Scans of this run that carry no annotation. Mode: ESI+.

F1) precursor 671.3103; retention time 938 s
# m/z (Th),I
653.3392,100
597.2421,18
654.4113,11
615.2843,11
611.1609,7
573.6338,6
551.6036,5
539.1268,4
586.0759,4
413.2951,3
641.3014,3
646.2136,2
639.2090,2
609.2873,2

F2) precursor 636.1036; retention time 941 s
# m/z (Th),I
576.0409,100
618.3061,39
172.0233,33
619.2419,25
617.5256,4
580.3418,3
579.2863,3
551.2548,2
591.8721,2
600.1819,2
577.0398,1
577.7513,1
590.3450,1
604.7743,1

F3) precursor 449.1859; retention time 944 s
# m/z (Th),I
242.9964,100
417.1823,26
431.2988,11
147.0322,5
393.2225,5
440.5148,3
389.2655,2
165.0500,2
239.1972,2
213.0194,2
361.1663,2
151.1822,2
353.3541,1
328.3274,1

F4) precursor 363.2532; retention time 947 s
# m/z (Th),I
247.0705,100
99.1079,23
345.2311,22
148.9623,20
265.0970,19
195.1530,17
303.0945,11
257.2693,8
246.0950,5
344.3930,3
346.2042,3
305.0988,3
233.1495,3
133.0915,3

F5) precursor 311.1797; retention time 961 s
# m/z (Th),I
233.0461,100
205.0516,19
207.0514,17
181.0273,11
105.0371,11
167.0136,10
293.1514,8
219.0689,7
193.0901,5
275.1808,4
143.1185,3
151.1387,3
131.0441,2
195.1127,2

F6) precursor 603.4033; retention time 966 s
# m/z (Th),I
545.3473,100
594.4021,20
518.3763,16
585.2747,13
543.1987,9
586.2302,5
558.9672,5
575.2004,5
341.2562,3
529.2963,3
517.3085,3
519.2716,2
265.1938,2
595.3062,2

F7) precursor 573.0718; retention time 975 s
# m/z (Th),I
555.3862,100
184.1493,31
556.3834,25
554.3669,18
513.1622,18
564.1342,18
511.2017,12
514.2512,11
512.2455,11
487.8768,11
485.0079,10
527.8958,10
383.3472,9
498.2885,8

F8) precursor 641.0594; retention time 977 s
# m/z (Th),I
584.2559,100
585.2661,41
583.3054,21
622.6811,11
623.5292,10
529.4144,5
596.8599,5
528.2175,5
556.0989,4
527.3550,3
579.1637,3
631.8392,3
624.4898,3
595.2875,3

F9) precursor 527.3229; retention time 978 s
# m/z (Th),I
510.3319,100
398.0751,49
454.1557,45
191.0410,45
518.5504,3
484.2732,2
471.1671,2
135.0318,2
511.0568,2
149.0305,2
483.1973,1
163.1225,1
452.4918,1
297.1051,1

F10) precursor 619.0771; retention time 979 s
# m/z (Th),I
600.8630,100
559.1893,46
601.5133,41
379.6637,31
575.2076,26
279.2233,24
545.2311,23
534.1080,23
602.4065,22
429.3577,21
583.0572,20
574.1808,20
459.2313,18
557.2722,18

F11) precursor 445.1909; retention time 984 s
# m/z (Th),I
445.1913,100
389.1528,87
335.1958,59
271.1882,31
241.1665,23
333.0675,17
215.1238,11
279.1169,10
353.1965,8
427.2183,4
243.1505,4
429.1132,4
159.0315,3
223.0629,2

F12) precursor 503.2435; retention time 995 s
# m/z (Th),I
486.3683,100
443.1313,33
485.2423,32
495.0633,20
445.1024,18
362.3592,18
297.0738,16
447.2755,14
367.2735,13
415.1315,11
459.0884,9
417.9721,9
419.0061,9
347.3354,6

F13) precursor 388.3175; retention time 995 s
# m/z (Th),I
269.2470,100
223.0512,25
255.2313,15
333.0657,8
133.0859,6
279.1140,6
332.1367,4
297.1231,3
109.0600,2
262.2137,2
177.0662,2
366.3651,2
209.8658,2
298.0774,2

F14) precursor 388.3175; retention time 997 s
# m/z (Th),I
269.2562,100
371.2704,84
370.2163,26
333.1153,23
255.2556,16
332.2586,12
343.8025,7
223.0558,6
328.1662,6
346.4015,6
315.3234,6
269.9201,6
330.0735,5
278.9640,5

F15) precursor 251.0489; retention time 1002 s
# m/z (Th),I
233.1446,100
175.0800,46
191.1292,15
117.0685,14
215.1715,13
205.1310,10
123.0878,8
139.0929,6
207.1793,5
234.2337,5
193.1980,5
167.2048,5
195.1225,5
177.0374,5

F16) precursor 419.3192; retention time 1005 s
# m/z (Th),I
275.0488,100
127.0767,57
293.0865,37
401.2358,31
402.3252,21
149.0552,16
339.3283,12
363.1233,8
359.0493,7
377.1910,4
376.0955,4
359.9570,4
275.7682,4
331.3851,3

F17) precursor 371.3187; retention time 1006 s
# m/z (Th),I
259.1548,100
315.0880,45
241.1194,34
355.1023,25
147.0179,19
128.9665,19
353.2450,12
329.0205,11
301.1152,6
354.2741,5
313.1981,4
199.0913,4
227.1075,3
311.1993,3

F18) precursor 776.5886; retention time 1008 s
# m/z (Th),I
591.6046,100
759.6432,87
758.3574,64
740.6250,54
451.4716,48
732.4192,48
716.4017,45
184.0574,23
731.5763,22
485.4280,20
678.5817,20
733.9083,18
700.4849,16
354.2474,16

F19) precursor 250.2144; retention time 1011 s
# m/z (Th),I
232.1404,100
208.0121,25
221.9947,22
194.0353,21
177.0239,12
204.8162,9
218.1084,9
233.0262,9
215.0684,8
162.0657,6
195.0114,5
139.8899,4
166.0905,3
191.0592,3

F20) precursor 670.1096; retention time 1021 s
# m/z (Th),I
652.2143,100
585.9173,60
653.1100,58
555.4990,58
584.7746,54
651.3928,53
610.3001,43
609.3151,42
593.6422,39
625.8436,39
613.6880,34
541.3969,33
566.2157,31
597.0295,29

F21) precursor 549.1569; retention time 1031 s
# m/z (Th),I
531.4009,100
532.1932,67
530.5427,40
493.2637,37
540.3273,31
443.2879,26
489.3981,23
488.6931,23
444.3321,21
513.1952,16
541.0307,14
461.3168,13
463.3212,12
505.0460,12

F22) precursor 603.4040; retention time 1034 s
# m/z (Th),I
518.3336,100
545.4129,24
585.5894,9
138.0298,6
265.3081,5
561.2961,4
547.2697,4
505.4647,4
457.9028,4
586.4892,3
319.3883,3
546.6360,3
527.3516,3
540.3464,3

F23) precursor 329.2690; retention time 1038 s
# m/z (Th),I
252.9815,100
131.0415,95
209.0001,79
250.9625,68
311.0739,25
121.0933,23
268.2212,22
269.0189,20
101.1230,18
207.0767,12
287.2113,11
187.2121,11
174.9807,10
286.1619,6

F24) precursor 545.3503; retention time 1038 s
# m/z (Th),I
146.9816,100
486.2673,71
340.2924,47
339.2896,12
485.2643,11
147.9850,8
362.2752,4
184.0737,4
104.1072,4
319.3934,3
144.9668,3
499.1439,3
433.2861,3
260.0472,3

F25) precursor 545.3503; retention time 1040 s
# m/z (Th),I
486.2641,100
485.2924,18
527.4253,9
528.4224,7
487.2543,5
489.3894,2
461.0927,2
482.6501,2
500.9362,2
283.2211,2
459.5283,2
441.1827,1
243.1884,1
463.2301,1

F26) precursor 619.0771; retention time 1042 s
# m/z (Th),I
601.0916,100
573.0995,63
155.0320,9
516.2867,2
127.1376,1

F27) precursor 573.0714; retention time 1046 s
# m/z (Th),I
184.0728,100
109.0647,27
127.0749,10
185.0766,9
517.0455,5
104.1065,4
243.1577,3
255.2335,3
318.1611,3
529.4957,3
133.0849,3
264.9892,3
126.8263,3
161.9940,3

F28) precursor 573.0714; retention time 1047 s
# m/z (Th),I
555.4089,100
184.0535,86
554.3395,71
517.0587,22
564.3357,17
513.1848,16
487.8791,15
556.2868,14
565.2717,11
442.6938,10
427.2926,9
443.4452,9
529.2594,8
536.6406,8

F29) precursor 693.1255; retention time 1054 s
# m/z (Th),I
675.5903,100
184.0296,84
674.8074,51
632.8235,40
634.9658,24
676.3952,22
637.4569,18
589.2705,16
608.1148,16
648.7227,15
603.1849,12
487.5964,11
531.3518,11
610.3391,11

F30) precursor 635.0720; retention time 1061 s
# m/z (Th),I
617.4776,100
579.4226,13
171.0312,11
616.5833,11
574.9451,9
618.3967,5
550.0829,4
295.1174,4
475.4634,4
577.5314,4
576.4388,4
531.5112,3
321.1540,3
265.1857,3

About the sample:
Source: Homo sapiens
Acquired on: LTQ Orbitrap Velos
Time: 0 h
Treatment: pandemic H1N1 influenza virus (Cal04)
Material: cultured lung cells, lipid extract
Method: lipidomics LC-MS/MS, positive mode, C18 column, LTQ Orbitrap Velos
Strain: Calu-3
Extract: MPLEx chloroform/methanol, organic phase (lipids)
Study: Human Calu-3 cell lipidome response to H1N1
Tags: omics, lipidomics, H7N9
Repository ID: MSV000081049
